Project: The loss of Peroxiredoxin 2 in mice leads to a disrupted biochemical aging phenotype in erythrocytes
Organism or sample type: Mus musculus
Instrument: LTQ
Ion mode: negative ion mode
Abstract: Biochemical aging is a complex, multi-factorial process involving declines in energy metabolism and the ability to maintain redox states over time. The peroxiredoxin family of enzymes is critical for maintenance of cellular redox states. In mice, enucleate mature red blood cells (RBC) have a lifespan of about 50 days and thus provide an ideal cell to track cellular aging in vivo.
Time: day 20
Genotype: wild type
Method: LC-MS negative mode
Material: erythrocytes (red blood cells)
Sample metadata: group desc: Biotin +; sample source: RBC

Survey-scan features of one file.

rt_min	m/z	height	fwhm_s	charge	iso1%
4.96	348.3	3.6e3	11	-	-
4.96	393.6	2.1e3	5	-	-
4.96	524.2	2.1e3	3	-	-
4.96	358.4	2.0e3	5	-	-
4.96	606.1	1.9e3	9	-	-
4.96	347.2	1.8e3	6	-	-
4.96	466.3	1.6e3	3	-	-
4.96	321.4	1.6e3	3	-	-
4.96	501.5	1.4e3	3	-	-
4.97	312.4	6.1e3	3	-	-
4.97	357.0	4.4e3	4	-	-
4.97	276.0	2.2e3	3	-	-
4.97	462.4	1.8e3	9	-	-
4.97	347.6	1.7e3	7	-	-
4.97	517.8	1.5e3	3	-	-
4.98	228.3	4.3e3	3	-	-
4.98	399.4	3.3e3	5	-	-
4.98	272.8	3.0e3	3	-	-
4.98	385.2	2.8e3	5	-	-
4.98	441.3	1.9e3	4	-	-
4.98	507.6	1.8e3	8	-	-
4.98	458.5	1.7e3	5	-	-
4.98	511.1	1.7e3	3	-	-
4.98	764.2	1.3e3	4	-	-
4.98	546.3	2.0e3	4	-	-
4.98	368.4	1.9e3	4	-	-
4.98	526.2	1.5e3	2	-	-
4.99	329.1	4.4e3	4	-	-
4.99	415.5	2.3e3	5	-	-
4.99	388.5	1.9e3	3	-	-
4.99	463.4	1.8e3	3	-	-
4.99	444.7	1.5e3	4	-	-
4.99	718.8	1.4e3	1	-	-
5.00	400.4	3.3e3	4	-	-
5.00	338.3	2.5e3	4	-	-
5.00	439.2	2.0e3	4	-	-
5.00	631.1	1.7e3	2	-	-
5.01	449.3	7.0e3	3	1	24
5.01	700.4	1.6e3	5	-	-
5.01	504.2	9.5e3	2	1	23
5.01	266.3	8.8e3	3	-	-
5.01	248.2	2.8e3	4	-	-
5.01	653.0	1.8e3	2	-	-
5.01	793.1	1.6e3	3	-	-
5.01	583.4	1.4e3	2	-	-
5.02	349.9	2.7e3	4	-	-
5.02	520.2	2.4e3	2	-	-
5.03	416.4	2.0e3	6	-	-
5.03	569.8	1.3e3	4	-	-
5.04	429.3	2.1e3	2	-	-
5.04	758.1	2.0e3	3	1	64
5.04	467.2	2.0e3	3	-	-
5.04	497.3	1.7e3	4	-	-
5.04	573.5	1.7e3	3	-	-
5.04	748.9	1.7e3	3	-	-
5.04	473.6	1.5e3	3	-	-
5.05	392.4	2.7e3	3	-	-
5.05	514.4	1.7e3	2	-	-
5.05	485.9	1.7e3	3	-	-
5.05	872.1	1.7e3	4	-	-
5.05	489.3	1.7e3	6	-	-
5.05	482.5	1.6e3	6	-	-
5.05	443.4	1.6e3	5	-	-
5.05	760.3	1.6e3	3	-	-
5.05	368.9	1.3e3	4	-	-
5.06	447.1	1.2e4	2	1	44
5.06	503.9	2.9e3	4	-	-
5.06	427.6	2.7e3	7	-	-
5.06	359.0	2.2e3	4	-	-
5.06	684.2	2.2e3	3	-	-
5.06	379.5	1.7e3	3	-	-
5.07	352.4	3.1e3	3	-	-
5.07	420.2	2.6e3	2	-	-
5.07	395.4	2.6e3	3	-	-
5.07	860.9	2.1e3	2	-	-
5.07	349.3	2.0e3	6	-	-
5.07	511.3	1.8e3	3	-	-
5.07	434.4	1.6e3	2	-	-
5.07	543.1	1.6e3	3	-	-
5.07	470.2	1.5e3	8	-	-
5.07	874.4	1.5e3	1	-	-
5.07	449.2	5.8e3	2	-	-
5.07	210.1	5.5e3	14	-	-
5.07	221.2	5.4e3	2	-	-
5.07	382.5	2.6e3	4	-	-
5.07	464.3	2.1e3	3	-	-
5.07	369.4	2.0e3	4	-	-
5.07	396.5	2.0e3	8	-	-
5.07	868.2	1.9e3	3	1	75
5.07	509.4	1.7e3	8	-	-
5.07	572.8	1.7e3	2	-	-
5.07	792.1	1.7e3	6	-	-
5.07	484.0	1.6e3	3	-	-
5.07	594.8	1.3e3	4	-	-
5.08	403.1	4.1e3	6	-	-
5.08	415.1	3.4e3	5	-	-
5.08	648.1	2.6e3	4	1	47
5.08	524.1	2.0e3	4	-	-
5.08	844.1	1.7e3	8	-	-
5.08	510.5	1.5e3	3	-	-
